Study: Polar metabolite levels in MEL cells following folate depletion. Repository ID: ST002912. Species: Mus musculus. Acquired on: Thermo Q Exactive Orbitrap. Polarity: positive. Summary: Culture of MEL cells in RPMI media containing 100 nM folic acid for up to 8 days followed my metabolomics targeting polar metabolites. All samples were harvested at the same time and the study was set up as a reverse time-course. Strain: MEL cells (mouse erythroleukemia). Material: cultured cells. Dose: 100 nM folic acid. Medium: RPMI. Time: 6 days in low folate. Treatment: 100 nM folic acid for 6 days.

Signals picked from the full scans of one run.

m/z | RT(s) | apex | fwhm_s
165.991 | 11 | 5.5e4 | 45
231.206 | 11 | 5.3e4 | 86
240.243 | 13 | 5.0e4 | 18
74.099 | 16 | 7.1e4 | 12
74.098 | 34 | 5.9e4 | 12
257.153 | 38 | 7.6e4 | 15
74.060 | 41 | 5.0e4 | 28
199.049 | 43 | 6.0e4 | 61
156.102 | 54 | 5.2e4 | 83
246.170 | 56 | 5.1e4 | 82
140.082 | 63 | 1.9e5 | 6
101.071 | 63 | 1.5e5 | 4
145.097 | 63 | 1.1e5 | 6
126.066 | 63 | 6.9e4 | 19
164.067 | 66 | 6.3e4 | 88
848.768 | 66 | 5.9e4 | 43
864.799 | 66 | 5.2e4 | 19
159.157 | 72 | 6.9e4 | 80
824.769 | 72 | 5.4e4 | 10
155.107 | 74 | 6.0e4 | 80
153.051 | 74 | 5.2e4 | 36
112.087 | 77 | 6.0e4 | 10
180.102 | 78 | 5.2e4 | 88
209.154 | 80 | 4.9e4 | 57
237.196 | 86 | 4.0e5 | 66
251.981 | 87 | 6.7e4 | 64
182.190 | 92 | 5.9e4 | 37
808.511 | 95 | 6.3e5 | 13
387.289 | 95 | 5.2e5 | 4
914.428 | 95 | 3.8e5 | 6
653.549 | 95 | 2.5e5 | 6
337.273 | 95 | 1.2e5 | 3
336.311 | 95 | 1.0e5 | 4
445.367 | 95 | 6.7e4 | 6
516.426 | 95 | 6.4e4 | 4
483.407 | 95 | 6.3e4 | 4
306.181 | 95 | 6.3e4 | 4
311.258 | 95 | 1.3e5 | 5
762.528 | 96 | 5.7e5 | 13
869.371 | 96 | 5.5e5 | 7
928.589 | 96 | 5.3e5 | 7
930.605 | 96 | 4.9e5 | 6
900.557 | 96 | 3.1e5 | 6
876.557 | 96 | 2.8e5 | 7
363.289 | 96 | 2.5e5 | 4
538.519 | 96 | 2.2e5 | 13
909.544 | 96 | 2.0e5 | 6
539.523 | 96 | 1.5e5 | 4
313.273 | 96 | 1.2e5 | 6
544.456 | 96 | 9.2e4 | 4
342.190 | 96 | 8.9e4 | 4
880.584 | 97 | 7.1e5 | 10
86.951 | 97 | 7.0e5 | 7
882.597 | 97 | 6.7e5 | 7
839.631 | 97 | 5.4e5 | 14
828.551 | 97 | 5.2e5 | 16
464.373 | 97 | 4.8e5 | 7
89.953 | 97 | 4.1e5 | 6
680.479 | 97 | 4.1e5 | 6
663.453 | 97 | 4.1e5 | 7
703.508 | 97 | 3.7e5 | 16
852.553 | 97 | 3.6e5 | 10
84.060 | 97 | 3.6e5 | 7
703.213 | 97 | 3.3e5 | 6
878.568 | 97 | 3.0e5 | 13
87.174 | 97 | 3.0e5 | 22
88.288 | 97 | 2.9e5 | 7
85.845 | 97 | 2.7e5 | 6
536.503 | 97 | 1.5e5 | 6
280.161 | 97 | 1.5e5 | 4
510.487 | 97 | 1.4e5 | 4
524.503 | 97 | 1.2e5 | 4
536.165 | 98 | 6.5e5 | 7
610.183 | 99 | 6.2e5 | 10
862.628 | 99 | 5.8e5 | 9
778.573 | 99 | 5.8e5 | 13
680.511 | 99 | 5.5e5 | 16
706.571 | 99 | 5.1e5 | 24
92.509 | 99 | 5.1e5 | 10
820.582 | 99 | 4.9e5 | 11
91.743 | 99 | 4.9e5 | 17
84.731 | 99 | 4.9e5 | 6
818.568 | 99 | 4.8e5 | 10
756.587 | 99 | 4.7e5 | 16
87.286 | 99 | 4.6e5 | 7
694.564 | 99 | 4.6e5 | 17
82.731 | 99 | 4.4e5 | 6
79.840 | 99 | 4.3e5 | 7
82.951 | 99 | 4.3e5 | 13
822.598 | 99 | 3.8e5 | 14
90.066 | 99 | 3.8e5 | 10
628.193 | 99 | 3.5e5 | 6
85.170 | 99 | 3.4e5 | 7
734.497 | 99 | 3.4e5 | 11
612.182 | 99 | 2.6e5 | 6
82.279 | 99 | 1.8e5 | 10
344.316 | 99 | 1.4e5 | 4
459.349 | 99 | 1.3e5 | 4
533.384 | 99 | 1.3e5 | 4
549.490 | 99 | 1.2e5 | 3
281.174 | 99 | 1.0e5 | 4
684.202 | 100 | 4.8e5 | 9
81.618 | 100 | 4.2e5 | 6
184.073 | 100 | 4.1e5 | 22
714.506 | 100 | 3.8e5 | 9
85.842 | 100 | 2.9e5 | 14
89.729 | 100 | 2.9e5 | 9
92.732 | 100 | 2.7e5 | 10
726.507 | 100 | 2.6e5 | 9
482.405 | 100 | 2.1e5 | 30
371.101 | 100 | 1.9e5 | 7
88.400 | 100 | 1.9e5 | 6
369.351 | 100 | 1.8e5 | 10
463.844 | 100 | 1.4e5 | 4
408.251 | 100 | 1.2e5 | 3
314.148 | 100 | 1.1e5 | 4
360.310 | 100 | 1.1e5 | 4
463.342 | 101 | 5.7e4 | 10
838.628 | 102 | 7.1e5 | 13
86.951 | 102 | 6.3e5 | 7
339.344 | 102 | 5.1e5 | 14
78.279 | 102 | 5.0e5 | 9
731.605 | 102 | 4.6e5 | 22
728.555 | 102 | 4.4e5 | 13
799.602 | 102 | 4.3e5 | 11
764.556 | 102 | 3.6e5 | 10
87.509 | 102 | 3.6e5 | 26
764.596 | 102 | 3.5e5 | 19
840.642 | 102 | 3.3e5 | 11
84.061 | 102 | 3.0e5 | 7
842.660 | 102 | 2.9e5 | 24
397.378 | 102 | 2.6e5 | 16
81.617 | 102 | 2.5e5 | 9
802.592 | 102 | 2.4e5 | 6
392.345 | 102 | 2.2e5 | 11
79.952 | 102 | 2.1e5 | 10
489.359 | 102 | 2.0e5 | 14
87.621 | 102 | 1.9e5 | 11
513.419 | 102 | 1.9e5 | 4
502.373 | 102 | 1.8e5 | 9
458.287 | 102 | 1.8e5 | 9
414.321 | 102 | 1.5e5 | 11
448.398 | 102 | 1.4e5 | 4
522.375 | 102 | 1.3e5 | 4
507.368 | 102 | 5.8e4 | 9
485.355 | 102 | 5.5e4 | 10
676.489 | 103 | 5.7e5 | 11
754.571 | 103 | 5.1e5 | 19
702.540 | 103 | 5.1e5 | 56
664.527 | 103 | 4.9e5 | 6
391.073 | 103 | 4.6e5 | 6
799.638 | 103 | 4.5e5 | 16
729.590 | 103 | 4.5e5 | 13
83.067 | 103 | 4.4e5 | 10
780.587 | 103 | 4.2e5 | 10
352.320 | 103 | 4.1e5 | 11
468.389 | 103 | 3.6e5 | 4
85.846 | 103 | 3.2e5 | 6
354.336 | 103 | 2.9e5 | 14
75.389 | 103 | 2.7e5 | 7
528.410 | 103 | 2.7e5 | 6
429.372 | 103 | 2.7e5 | 12
406.352 | 103 | 2.7e5 | 10
422.383 | 103 | 2.7e5 | 11
546.400 | 103 | 2.5e5 | 9
353.324 | 103 | 2.4e5 | 4
396.294 | 103 | 1.9e5 | 7
396.331 | 103 | 1.9e5 | 4
79.837 | 103 | 1.7e5 | 6
424.326 | 103 | 1.6e5 | 4
297.082 | 103 | 1.5e5 | 4
463.327 | 103 | 1.3e5 | 7
407.355 | 103 | 1.3e5 | 4
463.130 | 103 | 1.2e5 | 7
452.394 | 103 | 1.2e5 | 7
498.399 | 103 | 5.8e4 | 9
441.329 | 103 | 5.7e4 | 11
409.371 | 105 | 5.3e5 | 9
464.431 | 105 | 4.6e5 | 16
336.325 | 105 | 4.4e5 | 7
472.339 | 105 | 3.6e5 | 8
417.357 | 105 | 3.1e5 | 10
378.265 | 105 | 2.5e5 | 12
737.579 | 105 | 2.0e5 | 7
505.411 | 105 | 2.0e5 | 11
355.339 | 105 | 1.9e5 | 6
389.111 | 105 | 1.9e5 | 9
599.503 | 105 | 1.8e5 | 6
394.352 | 105 | 1.7e5 | 23
458.347 | 105 | 1.5e5 | 9
269.210 | 105 | 1.5e5 | 4
401.341 | 105 | 1.4e5 | 6
540.447 | 105 | 1.4e5 | 7
256.175 | 105 | 1.3e5 | 6
459.290 | 105 | 1.3e5 | 3
378.322 | 105 | 1.3e5 | 10
291.193 | 105 | 1.2e5 | 4
368.315 | 105 | 1.1e5 | 4
424.363 | 105 | 1.4e5 | 14
432.368 | 105 | 6.7e4 | 13
